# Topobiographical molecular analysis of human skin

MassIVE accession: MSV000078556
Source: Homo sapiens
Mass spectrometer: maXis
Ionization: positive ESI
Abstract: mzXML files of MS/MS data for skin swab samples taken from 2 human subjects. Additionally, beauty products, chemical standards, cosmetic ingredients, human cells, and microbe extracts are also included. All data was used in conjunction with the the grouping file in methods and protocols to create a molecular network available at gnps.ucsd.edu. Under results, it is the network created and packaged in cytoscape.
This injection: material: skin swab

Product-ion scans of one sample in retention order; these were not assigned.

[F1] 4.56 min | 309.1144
(307.152, 100%)
(284.692, 79%)
(293.211, 76%)
(92.052, 74%)
(232.114, 74%)
(107.083, 71%)
(205.120, 71%)
(229.073, 71%)
(290.193, 68%)
(123.040, 65%)
(247.140, 65%)
(247.165, 65%)
(307.183, 65%)
(119.081, 62%)
(190.128, 62%)
(197.052, 62%)
(215.140, 62%)
(231.179, 62%)
(245.190, 62%)
(99.079, 59%)
(121.066, 59%)
(171.030, 59%)

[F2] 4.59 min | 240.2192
(163.073, 100%)
(105.032, 96%)
(183.174, 35%)
(125.093, 23%)
(223.166, 17%)
(209.135, 16%)
(153.089, 15%)
(211.114, 15%)
(109.100, 14%)
(221.151, 14%)
(180.924, 13%)
(197.016, 13%)
(95.085, 12%)
(105.068, 12%)
(121.101, 12%)
(106.035, 11%)
(177.112, 11%)
(137.093, 11%)
(154.097, 11%)
(206.755, 11%)
(128.983, 10%)
(206.081, 10%)

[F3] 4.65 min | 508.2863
(273.168, 100%)
(473.273, 71%)
(401.215, 67%)
(201.111, 16%)
(402.217, 16%)
(274.170, 16%)
(111.043, 16%)
(474.276, 15%)
(491.284, 12%)
(291.177, 11%)
(101.059, 10%)
(129.053, 9%)
(475.281, 6%)
(275.173, 5%)

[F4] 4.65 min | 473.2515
(401.217, 100%)
(255.154, 96%)
(111.041, 83%)
(402.217, 83%)
(273.168, 77%)
(261.103, 70%)
(201.111, 69%)
(202.108, 63%)
(283.154, 59%)
(183.094, 57%)
(261.145, 56%)
(227.124, 54%)
(209.117, 51%)
(453.243, 49%)
(211.125, 43%)
(258.152, 41%)
(165.130, 39%)
(245.139, 37%)
(265.117, 37%)
(205.103, 36%)
(369.670, 36%)
(119.087, 34%)

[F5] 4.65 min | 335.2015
(149.058, 100%)
(150.060, 53%)
(189.088, 34%)
(333.296, 31%)
(135.080, 30%)
(117.068, 29%)
(141.126, 29%)
(157.083, 29%)
(235.012, 29%)
(277.208, 29%)
(101.010, 28%)
(151.057, 28%)
(191.100, 28%)
(252.128, 28%)
(279.142, 28%)
(99.041, 27%)
(105.035, 27%)
(195.014, 27%)
(263.166, 27%)
(291.336, 27%)
(320.225, 25%)
(93.064, 24%)

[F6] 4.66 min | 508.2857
(273.167, 100%)
(401.216, 91%)
(473.271, 81%)
(474.274, 38%)
(111.043, 27%)
(201.109, 23%)
(101.058, 16%)
(402.219, 11%)
(203.112, 8%)
(489.346, 8%)
(107.085, 8%)
(131.005, 7%)
(129.049, 7%)
(291.171, 7%)
(491.288, 7%)
(353.075, 6%)
(157.103, 6%)
(436.326, 6%)
(488.322, 6%)
(163.148, 6%)
(315.211, 6%)
(381.693, 6%)

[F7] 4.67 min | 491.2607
(273.167, 100%)
(401.215, 93%)
(473.273, 44%)
(201.110, 34%)
(111.042, 22%)
(402.215, 22%)
(474.276, 20%)
(129.056, 18%)
(101.057, 17%)
(357.236, 15%)
(274.167, 13%)
(475.272, 11%)
(135.108, 10%)
(226.101, 10%)
(471.338, 10%)
(183.113, 9%)
(223.077, 9%)
(247.168, 9%)
(252.131, 9%)
(452.135, 9%)
(453.327, 9%)
(96.051, 9%)

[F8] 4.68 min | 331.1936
(149.057, 100%)
(105.032, 32%)
(189.111, 32%)
(171.099, 27%)
(313.193, 20%)
(279.193, 14%)
(125.093, 11%)
(95.085, 10%)
(144.111, 9%)
(150.060, 9%)
(109.100, 9%)
(141.091, 8%)
(165.089, 8%)
(257.118, 8%)
(74.972, 8%)
(151.111, 8%)
(237.105, 8%)
(139.065, 7%)
(156.108, 7%)
(165.145, 7%)
(225.020, 7%)
(235.201, 7%)

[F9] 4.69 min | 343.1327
(163.073, 100%)
(105.032, 62%)
(164.076, 15%)
(240.229, 13%)
(241.234, 8%)
(237.181, 6%)
(307.185, 6%)
(289.174, 6%)
(257.099, 6%)
(244.920, 5%)
(341.340, 5%)
(107.083, 5%)
(133.096, 5%)
(172.100, 5%)
(178.996, 5%)
(185.117, 5%)
(248.006, 5%)
(111.076, 4%)
(217.084, 4%)
(247.127, 4%)
(277.088, 4%)
(285.055, 4%)

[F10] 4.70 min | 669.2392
(167.108, 100%)
(117.068, 89%)
(433.200, 87%)
(667.380, 87%)
(169.099, 79%)
(171.123, 76%)
(184.123, 76%)
(213.040, 76%)
(614.351, 76%)
(351.221, 74%)
(149.056, 71%)
(353.186, 71%)
(379.218, 71%)
(316.210, 68%)
(518.672, 68%)
(569.870, 68%)
(147.078, 66%)
(332.247, 66%)
(335.186, 66%)
(369.167, 66%)
(580.675, 66%)
(665.392, 66%)

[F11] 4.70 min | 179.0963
(123.044, 100%)
(161.094, 95%)
(119.051, 65%)
(105.034, 51%)
(115.969, 40%)
(103.054, 35%)
(100.043, 32%)
(118.069, 32%)
(128.947, 32%)
(117.932, 31%)
(117.069, 29%)
(124.045, 29%)
(105.070, 27%)
(147.043, 27%)
(162.096, 27%)
(163.145, 27%)
(131.043, 25%)
(147.131, 25%)
(173.044, 17%)

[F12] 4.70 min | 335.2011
(333.203, 100%)
(295.128, 95%)
(150.064, 62%)
(199.091, 46%)
(333.158, 44%)
(295.033, 43%)
(275.159, 39%)
(293.093, 39%)
(282.155, 38%)
(107.085, 36%)
(320.172, 36%)
(105.034, 34%)
(207.061, 34%)
(209.031, 34%)
(279.151, 34%)
(311.035, 34%)
(106.032, 33%)
(145.098, 33%)
(213.028, 33%)
(294.214, 33%)
(299.193, 33%)
(149.055, 31%)

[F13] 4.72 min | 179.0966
(123.042, 100%)
(161.093, 60%)
(105.031, 39%)
(162.107, 18%)
(149.072, 16%)
(111.040, 16%)
(118.070, 15%)
(121.103, 15%)
(101.949, 14%)
(155.059, 14%)
(139.964, 13%)
(159.956, 13%)
(103.054, 13%)
(105.066, 13%)
(124.046, 13%)
(139.046, 13%)
(149.023, 13%)
(89.035, 12%)
(161.024, 12%)
(173.045, 12%)
(116.001, 12%)
(97.989, 11%)

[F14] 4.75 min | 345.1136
(163.074, 100%)
(105.031, 41%)
(164.077, 26%)
(165.082, 15%)
(240.228, 12%)
(123.082, 7%)
(291.187, 6%)
(133.063, 4%)
(163.113, 4%)
(191.146, 4%)
(292.188, 4%)
(106.035, 4%)
(106.065, 4%)
(128.055, 4%)
(260.137, 4%)
(147.119, 4%)
(178.095, 4%)
(227.125, 4%)
(272.993, 4%)
(289.178, 4%)

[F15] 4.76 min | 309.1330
(137.058, 100%)
(147.042, 95%)
(235.075, 85%)
(115.053, 77%)
(162.066, 73%)
(191.106, 69%)
(161.055, 67%)
(277.120, 65%)
(94.039, 58%)
(267.099, 56%)
(178.076, 55%)
(165.067, 54%)
(201.106, 54%)
(269.133, 52%)
(141.065, 51%)
(229.081, 48%)
(278.120, 48%)
(292.197, 45%)
(149.057, 44%)
(207.134, 44%)
(131.048, 42%)
(249.127, 42%)

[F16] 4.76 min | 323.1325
(177.088, 100%)
(105.032, 30%)
(178.091, 22%)
(195.099, 11%)
(201.115, 11%)
(106.035, 10%)
(191.106, 10%)
(307.189, 10%)
(111.041, 9%)
(259.174, 7%)
(307.224, 7%)
(195.036, 7%)
(163.036, 7%)
(184.099, 7%)
(238.107, 7%)
(285.274, 7%)
(181.160, 6%)
(184.142, 6%)
(208.167, 6%)
(208.942, 6%)
(258.168, 6%)
(289.176, 6%)

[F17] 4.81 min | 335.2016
(149.058, 100%)
(150.062, 83%)
(333.207, 59%)
(105.031, 34%)
(149.128, 31%)
(209.166, 19%)
(155.083, 18%)
(192.995, 17%)
(232.217, 17%)
(151.106, 17%)
(155.107, 17%)
(169.100, 17%)
(326.169, 17%)
(125.026, 16%)
(171.092, 16%)
(182.984, 16%)
(211.094, 16%)
(314.050, 16%)
(173.103, 15%)
(255.060, 15%)
(273.180, 15%)
(320.189, 15%)

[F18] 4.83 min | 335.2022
(150.061, 100%)
(333.198, 85%)
(149.057, 82%)
(333.167, 53%)
(301.198, 46%)
(105.031, 43%)
(111.078, 30%)
(109.100, 28%)
(159.123, 28%)
(302.123, 28%)
(220.120, 27%)
(295.034, 27%)
(318.154, 27%)
(333.273, 27%)
(299.231, 26%)
(311.989, 26%)
(106.035, 25%)
(127.067, 24%)
(145.096, 24%)
(226.990, 24%)
(228.099, 24%)
(313.057, 24%)

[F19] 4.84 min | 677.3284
(365.132, 100%)
(337.102, 79%)
(366.138, 41%)
(335.219, 30%)
(338.106, 9%)
(339.102, 8%)
(675.396, 8%)
(135.073, 7%)
(391.181, 7%)
(107.046, 7%)
(184.118, 7%)
(199.103, 7%)
(226.119, 7%)
(336.224, 7%)
(274.170, 6%)
(335.753, 6%)
(367.199, 6%)
(395.175, 6%)
(561.302, 6%)
(183.097, 6%)
(197.096, 6%)
(255.085, 6%)

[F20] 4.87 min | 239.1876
(163.073, 100%)
(105.031, 85%)
(221.185, 27%)
(211.203, 26%)
(212.206, 25%)
(203.176, 25%)
(164.074, 19%)
(195.100, 12%)
(125.093, 12%)
(95.083, 11%)
(105.076, 9%)
(221.071, 9%)
(170.058, 8%)
(106.038, 8%)
(133.096, 8%)
(211.085, 8%)
(141.119, 8%)
(109.098, 8%)
(179.179, 7%)
(117.088, 7%)
(147.121, 7%)
(152.112, 7%)

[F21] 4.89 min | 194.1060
(105.032, 100%)
(179.094, 85%)
(166.085, 80%)
(134.060, 79%)
(151.061, 55%)
(150.053, 51%)
(106.061, 50%)
(177.088, 43%)
(162.073, 37%)
(107.071, 32%)
(147.119, 32%)
(182.105, 29%)
(152.954, 28%)
(184.093, 28%)
(109.098, 27%)
(111.976, 27%)
(123.080, 27%)
(169.975, 26%)
(180.091, 26%)
(168.971, 24%)
(181.098, 24%)
(134.100, 23%)

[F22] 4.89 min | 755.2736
(128.061, 100%)
(130.074, 85%)
(200.049, 62%)
(131.084, 60%)
(167.082, 60%)
(322.181, 55%)
(573.977, 55%)
(753.363, 55%)
(117.072, 53%)
(166.074, 49%)
(475.950, 47%)
(525.299, 47%)
(129.067, 45%)
(333.165, 45%)
(366.230, 45%)
(438.729, 45%)
(109.064, 44%)
(254.156, 44%)
(544.195, 44%)
(697.374, 44%)
(193.096, 42%)
(239.157, 42%)

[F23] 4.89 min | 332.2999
(149.058, 100%)
(105.032, 14%)
(150.060, 9%)
(243.211, 6%)
(279.229, 6%)
(102.090, 6%)
(272.097, 6%)
(163.079, 6%)
(240.124, 6%)
(293.116, 6%)
(317.212, 6%)
(189.108, 5%)
(241.080, 5%)
(107.040, 5%)
(115.029, 5%)
(197.124, 5%)
(129.055, 5%)
(316.171, 5%)
(317.112, 5%)
(141.093, 5%)
(151.034, 5%)
(226.119, 5%)

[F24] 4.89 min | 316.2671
(149.058, 100%)
(105.032, 29%)
(279.193, 20%)
(135.115, 13%)
(150.059, 12%)
(209.114, 11%)
(251.138, 11%)
(201.145, 9%)
(155.061, 9%)
(133.102, 8%)
(227.050, 8%)
(157.070, 8%)
(211.013, 8%)
(110.108, 8%)
(298.287, 8%)
(283.148, 7%)
(123.113, 7%)
(215.184, 7%)
(261.042, 7%)
(299.196, 7%)
(113.099, 7%)
(195.103, 7%)

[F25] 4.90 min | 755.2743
(365.131, 100%)
(97.063, 49%)
(167.082, 49%)
(337.103, 48%)
(196.119, 47%)
(753.446, 47%)
(379.978, 43%)
(254.161, 40%)
(751.360, 40%)
(263.182, 38%)
(511.170, 37%)
(397.887, 35%)
(420.230, 35%)
(622.057, 35%)
(119.048, 33%)
(183.113, 33%)
(231.169, 33%)
(291.159, 33%)
(468.781, 33%)
(242.146, 32%)
(593.678, 32%)
(227.126, 31%)

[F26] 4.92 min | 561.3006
(543.312, 100%)
(373.218, 76%)
(387.236, 75%)
(525.302, 62%)
(227.125, 60%)
(401.212, 55%)
(125.093, 41%)
(245.134, 38%)
(544.320, 38%)
(355.210, 38%)
(415.230, 33%)
(107.082, 25%)
(559.310, 24%)
(397.242, 22%)
(213.110, 22%)
(397.228, 21%)
(261.103, 17%)
(369.223, 17%)
(526.308, 17%)
(231.117, 16%)
(545.316, 16%)
(153.088, 16%)

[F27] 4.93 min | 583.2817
(267.162, 100%)
(199.153, 65%)
(243.104, 64%)
(339.168, 53%)
(527.384, 53%)
(117.070, 51%)
(245.144, 51%)
(347.180, 51%)
(462.727, 51%)
(226.023, 49%)
(581.308, 49%)
(202.984, 47%)
(580.359, 47%)
(110.064, 45%)
(229.152, 45%)
(171.102, 44%)
(416.213, 44%)
(187.149, 42%)
(502.754, 42%)
(105.070, 40%)
(211.059, 40%)
(297.099, 40%)

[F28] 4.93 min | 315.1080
(149.058, 100%)
(105.031, 33%)
(189.107, 18%)
(313.161, 18%)
(150.061, 15%)
(280.263, 14%)
(277.180, 12%)
(298.270, 9%)
(176.024, 8%)
(242.096, 7%)
(151.063, 7%)
(258.092, 7%)
(300.022, 7%)
(107.044, 6%)
(281.268, 6%)
(299.231, 6%)
(305.134, 6%)
(234.220, 6%)
(204.099, 6%)
(263.124, 6%)
(210.125, 6%)
(228.096, 6%)

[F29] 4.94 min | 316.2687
(149.058, 100%)
(105.030, 21%)
(298.272, 15%)
(189.109, 9%)
(280.260, 8%)
(125.091, 7%)
(299.270, 7%)
(150.063, 7%)
(171.097, 6%)
(263.234, 5%)
(109.104, 5%)
(309.099, 5%)
(229.103, 4%)
(261.083, 4%)
(106.040, 4%)
(159.002, 4%)
(298.243, 4%)
(219.207, 4%)
(238.150, 4%)
(295.159, 4%)

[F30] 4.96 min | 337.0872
(335.216, 100%)
(231.136, 37%)
(152.961, 24%)
(319.230, 23%)
(173.098, 21%)
(228.090, 21%)
(107.048, 20%)
(137.096, 20%)
(154.025, 20%)
(270.090, 20%)
(323.224, 20%)
(189.066, 19%)
(219.180, 19%)
(299.182, 19%)
(319.112, 19%)
(130.996, 18%)
(157.093, 18%)
(239.769, 18%)
(318.016, 18%)
(155.036, 17%)
(168.114, 17%)
(171.100, 17%)

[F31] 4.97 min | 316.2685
(149.058, 100%)
(105.032, 40%)
(106.036, 12%)
(177.086, 9%)
(263.234, 9%)
(298.271, 9%)
(218.090, 9%)
(289.134, 8%)
(242.130, 8%)
(150.058, 7%)
(211.065, 7%)
(151.061, 7%)
(243.205, 7%)
(155.177, 6%)
(193.155, 6%)
(209.057, 6%)
(235.134, 6%)
(314.135, 6%)
(107.079, 6%)
(133.098, 6%)
(109.104, 6%)
(259.025, 6%)

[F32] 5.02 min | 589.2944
(401.214, 100%)
(227.125, 60%)
(383.203, 60%)
(415.231, 54%)
(553.299, 54%)
(571.309, 52%)
(554.299, 26%)
(402.216, 25%)
(572.312, 24%)
(397.220, 15%)
(535.291, 15%)
(213.109, 15%)
(228.129, 14%)
(416.234, 13%)
(403.217, 12%)
(97.099, 11%)
(384.207, 11%)
(171.100, 9%)
(573.313, 9%)
(398.224, 8%)
(379.208, 6%)
(189.108, 6%)

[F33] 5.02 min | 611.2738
(337.103, 100%)
(609.287, 98%)
(227.128, 91%)
(365.135, 81%)
(139.072, 76%)
(143.103, 76%)
(347.928, 67%)
(293.147, 64%)
(609.341, 64%)
(235.085, 62%)
(273.056, 62%)
(382.132, 62%)
(357.253, 60%)
(403.225, 60%)
(497.223, 60%)
(273.095, 57%)
(405.218, 57%)
(559.350, 57%)
(245.935, 55%)
(295.214, 55%)
(296.229, 55%)
(333.208, 55%)

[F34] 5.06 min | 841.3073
(421.195, 100%)
(193.093, 79%)
(478.260, 69%)
(541.236, 69%)
(683.733, 69%)
(570.216, 64%)
(145.100, 62%)
(507.123, 62%)
(582.300, 62%)
(143.082, 57%)
(171.105, 57%)
(189.099, 57%)
(119.079, 55%)
(121.059, 55%)
(127.053, 55%)
(155.108, 55%)
(321.186, 55%)
(769.866, 55%)
(91.052, 52%)
(107.085, 52%)
(121.096, 52%)
(195.114, 52%)

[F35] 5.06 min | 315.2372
(149.058, 100%)
(105.032, 38%)
(279.226, 37%)
(177.089, 17%)
(163.072, 17%)
(209.153, 14%)
(313.148, 14%)
(150.060, 12%)
(106.036, 11%)
(129.071, 9%)
(149.130, 8%)
(163.107, 8%)
(197.121, 8%)
(280.230, 8%)
(99.079, 8%)
(123.114, 8%)
(213.135, 8%)
(263.236, 8%)
(290.183, 8%)
(119.084, 8%)
(139.109, 8%)
(287.119, 8%)

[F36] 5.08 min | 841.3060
(661.280, 100%)
(107.046, 70%)
(167.077, 64%)
(206.105, 62%)
(191.089, 54%)
(285.111, 54%)
(223.139, 49%)
(133.066, 46%)
(373.107, 43%)
(227.062, 41%)
(279.171, 41%)
(108.052, 39%)
(208.126, 39%)
(247.134, 39%)
(391.252, 39%)
(515.701, 39%)
(801.800, 39%)
(837.381, 39%)
(161.062, 38%)
(329.257, 38%)
(359.119, 38%)
(396.976, 38%)

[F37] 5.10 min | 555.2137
(91.051, 100%)
(553.299, 100%)
(227.122, 93%)
(145.098, 88%)
(131.086, 79%)
(105.033, 77%)
(369.257, 74%)
(127.073, 72%)
(456.258, 65%)
(197.135, 63%)
(225.151, 63%)
(495.221, 63%)
(105.068, 60%)
(429.183, 60%)
(117.068, 58%)
(284.206, 58%)
(321.161, 58%)
(394.982, 56%)
(537.338, 56%)
(93.066, 53%)
(201.125, 53%)
(245.133, 53%)

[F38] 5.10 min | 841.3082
(279.172, 100%)
(460.242, 92%)
(209.129, 85%)
(221.132, 79%)
(760.336, 77%)
(339.868, 74%)
(616.718, 74%)
(364.209, 69%)
(146.075, 67%)
(158.099, 67%)
(175.114, 67%)
(223.068, 67%)
(340.202, 67%)
(565.316, 67%)
(721.306, 67%)
(206.113, 64%)
(245.134, 64%)
(257.115, 64%)
(339.185, 64%)
(505.097, 64%)
(601.265, 64%)
(837.487, 64%)

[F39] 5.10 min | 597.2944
(595.342, 100%)
(105.070, 29%)
(337.099, 27%)
(561.328, 22%)
(125.098, 19%)
(134.102, 17%)
(211.080, 17%)
(347.134, 17%)
(548.777, 17%)
(564.278, 17%)
(126.098, 16%)
(169.085, 16%)
(550.954, 16%)
(591.398, 16%)
(93.070, 16%)
(108.089, 16%)
(355.182, 16%)
(503.213, 16%)
(524.375, 16%)
(527.361, 16%)
(114.103, 15%)
(149.060, 15%)

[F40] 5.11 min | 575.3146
(387.236, 100%)
(557.332, 64%)
(369.225, 58%)
(227.125, 49%)
(539.321, 49%)
(415.229, 46%)
(337.101, 34%)
(245.135, 26%)
(540.318, 23%)
(388.237, 22%)
(399.234, 19%)
(558.331, 19%)
(365.134, 18%)
(416.233, 17%)
(228.131, 15%)
(171.099, 14%)
(370.226, 14%)
(397.221, 14%)
(261.106, 12%)
(189.107, 9%)
(559.337, 9%)
(293.206, 9%)

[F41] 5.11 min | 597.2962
(595.347, 100%)
(559.330, 38%)
(133.100, 28%)
(577.366, 27%)
(417.179, 21%)
(230.089, 20%)
(273.197, 19%)
(308.176, 19%)
(117.089, 18%)
(292.113, 18%)
(369.139, 18%)
(125.098, 17%)
(409.200, 17%)
(460.067, 17%)
(173.134, 17%)
(225.122, 17%)
(509.288, 17%)
(595.273, 17%)
(141.089, 16%)
(189.120, 16%)
(213.109, 16%)
(277.214, 16%)

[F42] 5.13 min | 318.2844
(316.319, 100%)
(300.288, 86%)
(149.059, 40%)
(282.277, 30%)
(199.069, 21%)
(301.292, 20%)
(150.064, 16%)
(252.265, 16%)
(140.084, 13%)
(235.101, 13%)
(261.029, 13%)
(165.153, 13%)
(177.092, 13%)
(254.282, 13%)
(255.088, 13%)
(255.193, 13%)
(287.038, 13%)
(105.031, 12%)
(131.083, 12%)
(151.069, 12%)
(244.080, 12%)
(247.165, 12%)

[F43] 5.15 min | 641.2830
(639.334, 100%)
(107.081, 89%)
(177.112, 72%)
(251.157, 72%)
(309.042, 72%)
(407.057, 72%)
(162.096, 69%)
(213.113, 67%)
(384.685, 67%)
(228.126, 64%)
(311.140, 64%)
(260.043, 61%)
(296.147, 61%)
(331.175, 61%)
(433.208, 61%)
(455.224, 61%)
(637.519, 61%)
(123.080, 58%)
(157.095, 58%)
(365.116, 58%)
(371.150, 58%)
(395.349, 58%)

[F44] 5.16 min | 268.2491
(205.200, 100%)
(213.043, 98%)
(133.098, 90%)
(95.088, 66%)
(253.108, 61%)
(130.985, 59%)
(233.186, 59%)
(113.056, 56%)
(134.104, 51%)
(193.161, 51%)
(205.123, 51%)
(125.094, 49%)
(126.093, 49%)
(137.091, 49%)
(151.147, 49%)
(157.125, 49%)
(187.002, 49%)
(217.075, 49%)
(260.146, 49%)
(191.177, 46%)
(197.010, 46%)
(224.192, 46%)

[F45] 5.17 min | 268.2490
(135.078, 100%)
(266.135, 89%)
(99.065, 74%)
(226.074, 74%)
(195.117, 71%)
(199.091, 71%)
(199.063, 69%)
(231.130, 69%)
(105.027, 66%)
(260.156, 66%)
(126.096, 63%)
(154.097, 63%)
(236.083, 63%)
(248.116, 63%)
(111.082, 60%)
(234.196, 60%)
(125.094, 57%)
(225.003, 57%)
(233.026, 57%)
(124.048, 54%)
(251.201, 54%)
(113.057, 51%)

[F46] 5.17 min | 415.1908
(401.214, 100%)
(119.083, 78%)
(135.079, 16%)
(111.042, 15%)
(120.088, 13%)
(201.110, 11%)
(281.130, 8%)
(402.217, 7%)
(332.102, 6%)
(377.246, 6%)
(395.240, 6%)
(105.033, 6%)
(265.211, 5%)
(361.236, 5%)
(401.309, 5%)
(101.056, 5%)
(109.098, 5%)
(266.135, 5%)
(155.108, 5%)
(355.140, 5%)
(133.060, 4%)
(271.199, 4%)

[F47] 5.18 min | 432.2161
(119.083, 100%)
(135.080, 57%)
(107.086, 24%)
(415.211, 19%)
(397.247, 16%)
(147.061, 14%)
(281.135, 14%)
(341.244, 12%)
(335.211, 11%)
(116.054, 10%)
(163.079, 10%)
(413.245, 10%)
(117.050, 10%)
(91.054, 9%)
(120.090, 9%)
(131.080, 9%)
(133.061, 9%)
(136.083, 9%)
(193.119, 9%)
(223.089, 9%)
(252.002, 9%)
(375.133, 9%)

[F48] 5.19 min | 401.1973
(201.111, 100%)
(111.043, 43%)
(273.168, 43%)
(101.058, 36%)
(183.100, 36%)
(255.159, 36%)
(202.115, 28%)
(398.224, 20%)
(330.159, 16%)
(127.111, 11%)
(307.228, 11%)
(109.100, 11%)
(179.036, 11%)
(211.057, 11%)
(283.111, 11%)
(326.154, 11%)
(399.306, 11%)
(399.360, 11%)
(81.951, 10%)
(175.073, 10%)
(316.222, 10%)
(193.125, 10%)

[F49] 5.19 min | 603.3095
(415.230, 100%)
(227.126, 54%)
(567.314, 52%)
(397.219, 48%)
(585.326, 37%)
(416.233, 27%)
(586.327, 15%)
(125.094, 15%)
(568.317, 11%)
(365.133, 11%)
(398.222, 11%)
(549.302, 11%)
(228.128, 10%)
(171.100, 9%)
(569.315, 8%)
(107.083, 7%)
(379.211, 6%)
(417.232, 6%)
(97.099, 5%)
(587.328, 5%)
(189.110, 4%)
(550.304, 4%)

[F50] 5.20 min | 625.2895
(337.102, 100%)
(338.106, 19%)
(211.092, 11%)
(416.234, 9%)
(339.193, 8%)
(295.179, 7%)
(179.004, 7%)
(125.094, 7%)
(209.048, 7%)
(337.160, 6%)
(415.230, 6%)
(622.356, 6%)
(225.127, 5%)
(139.077, 5%)
(212.092, 5%)
(437.207, 5%)
(275.195, 5%)
(337.228, 5%)
(358.069, 5%)
(525.172, 5%)
(334.676, 5%)
(587.332, 5%)

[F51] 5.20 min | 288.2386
(106.085, 100%)
(227.198, 55%)
(270.240, 13%)
(228.201, 10%)
(107.086, 7%)
(183.171, 4%)

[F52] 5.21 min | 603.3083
(415.230, 100%)
(567.316, 68%)
(397.221, 54%)
(227.125, 53%)
(416.232, 49%)
(365.134, 36%)
(125.094, 34%)
(585.320, 33%)
(568.318, 27%)
(549.297, 23%)
(601.359, 14%)
(153.089, 13%)
(228.138, 13%)
(586.329, 12%)
(398.222, 12%)
(430.241, 12%)
(587.345, 12%)
(569.316, 11%)
(380.206, 11%)
(583.337, 11%)
(261.104, 11%)
(379.206, 10%)

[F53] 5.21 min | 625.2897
(337.104, 100%)
(338.106, 30%)
(335.217, 17%)
(365.130, 17%)
(342.170, 15%)
(416.228, 13%)
(139.117, 12%)
(622.338, 12%)
(622.558, 11%)
(623.357, 11%)
(105.068, 10%)
(380.160, 10%)
(623.341, 10%)
(245.982, 10%)
(286.113, 10%)
(319.034, 10%)
(373.076, 10%)
(167.983, 9%)
(421.217, 9%)
(431.211, 9%)
(463.767, 9%)
(584.326, 9%)

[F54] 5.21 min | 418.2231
(401.215, 100%)
(402.220, 38%)
(111.043, 15%)
(201.109, 14%)
(403.219, 11%)
(415.232, 9%)
(240.194, 8%)
(145.012, 8%)
(241.070, 8%)
(290.030, 8%)
(299.010, 8%)
(239.151, 7%)
(119.079, 7%)
(227.061, 7%)
(357.039, 7%)
(374.125, 7%)
(401.042, 7%)
(401.297, 7%)
(214.074, 7%)
(241.138, 7%)
(398.193, 7%)
(183.097, 7%)

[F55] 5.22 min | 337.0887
(335.216, 100%)
(192.035, 10%)
(209.120, 10%)
(300.170, 10%)
(131.003, 9%)
(217.999, 9%)
(236.114, 9%)
(183.099, 9%)
(227.136, 9%)
(253.114, 9%)
(281.958, 9%)
(105.034, 9%)
(185.104, 9%)
(253.013, 9%)
(301.080, 9%)
(313.204, 9%)
(335.179, 9%)
(126.062, 8%)
(137.088, 8%)
(163.105, 8%)
(207.149, 8%)
(179.105, 8%)

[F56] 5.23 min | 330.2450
(149.058, 100%)
(105.031, 16%)
(125.095, 11%)
(261.221, 10%)
(278.215, 10%)
(150.064, 9%)
(91.050, 8%)
(242.105, 6%)
(295.218, 6%)
(98.056, 6%)
(193.136, 6%)
(196.990, 6%)
(188.080, 6%)
(105.070, 6%)
(153.124, 6%)
(195.134, 6%)
(235.047, 6%)
(239.194, 6%)
(263.153, 6%)
(280.158, 6%)
(99.079, 5%)
(252.220, 5%)

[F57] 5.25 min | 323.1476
(321.106, 100%)
(176.080, 35%)
(321.206, 35%)
(177.088, 30%)
(151.073, 27%)
(217.122, 15%)
(145.058, 14%)
(133.063, 12%)
(185.096, 12%)
(292.150, 12%)
(259.165, 11%)
(289.174, 11%)
(109.067, 10%)
(260.130, 10%)
(113.096, 10%)
(129.069, 10%)
(212.080, 10%)
(228.108, 10%)
(135.043, 9%)
(157.103, 9%)
(159.083, 9%)
(195.069, 9%)

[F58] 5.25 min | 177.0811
(105.032, 100%)
(123.042, 28%)
(162.108, 6%)
(107.036, 5%)
(125.002, 5%)
(121.020, 4%)

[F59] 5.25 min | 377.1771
(177.090, 100%)
(105.031, 76%)
(111.040, 41%)
(226.086, 37%)
(106.036, 30%)
(195.097, 24%)
(375.210, 22%)
(375.145, 20%)
(218.092, 17%)
(228.084, 17%)
(351.202, 16%)
(159.025, 15%)
(349.256, 15%)
(367.692, 15%)
(123.038, 14%)
(129.055, 14%)
(153.119, 14%)
(163.067, 14%)
(178.089, 14%)
(321.874, 14%)
(156.035, 14%)
(117.070, 13%)

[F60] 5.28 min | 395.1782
(177.089, 100%)
(105.032, 21%)
(178.090, 16%)
(273.163, 13%)
(195.094, 9%)
(201.110, 9%)
(377.190, 8%)
(195.126, 4%)
(279.197, 4%)
(298.131, 4%)

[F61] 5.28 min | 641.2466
(129.068, 100%)
(157.097, 92%)
(142.080, 87%)
(199.144, 83%)
(119.086, 79%)
(125.094, 75%)
(145.098, 69%)
(171.111, 69%)
(639.266, 61%)
(131.083, 54%)
(151.113, 54%)
(118.071, 52%)
(181.103, 50%)
(503.115, 50%)
(533.175, 50%)
(105.068, 48%)
(117.073, 48%)
(155.002, 48%)
(191.067, 48%)
(209.116, 48%)
(109.071, 46%)
(121.068, 46%)

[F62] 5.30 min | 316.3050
(149.058, 100%)
(255.229, 42%)
(105.031, 30%)
(106.084, 21%)
(150.062, 12%)
(297.212, 6%)
(177.089, 6%)
(139.117, 4%)
(279.230, 4%)

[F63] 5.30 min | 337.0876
(335.218, 100%)
(266.193, 17%)
(141.022, 16%)
(319.226, 15%)
(326.183, 15%)
(171.105, 15%)
(201.023, 15%)
(167.106, 14%)
(193.006, 14%)
(267.051, 14%)
(275.133, 14%)
(193.155, 14%)
(321.218, 14%)
(325.681, 14%)
(330.991, 14%)
(113.092, 13%)
(117.066, 13%)
(98.972, 12%)
(151.103, 12%)
(201.170, 12%)
(296.033, 12%)
(299.155, 12%)
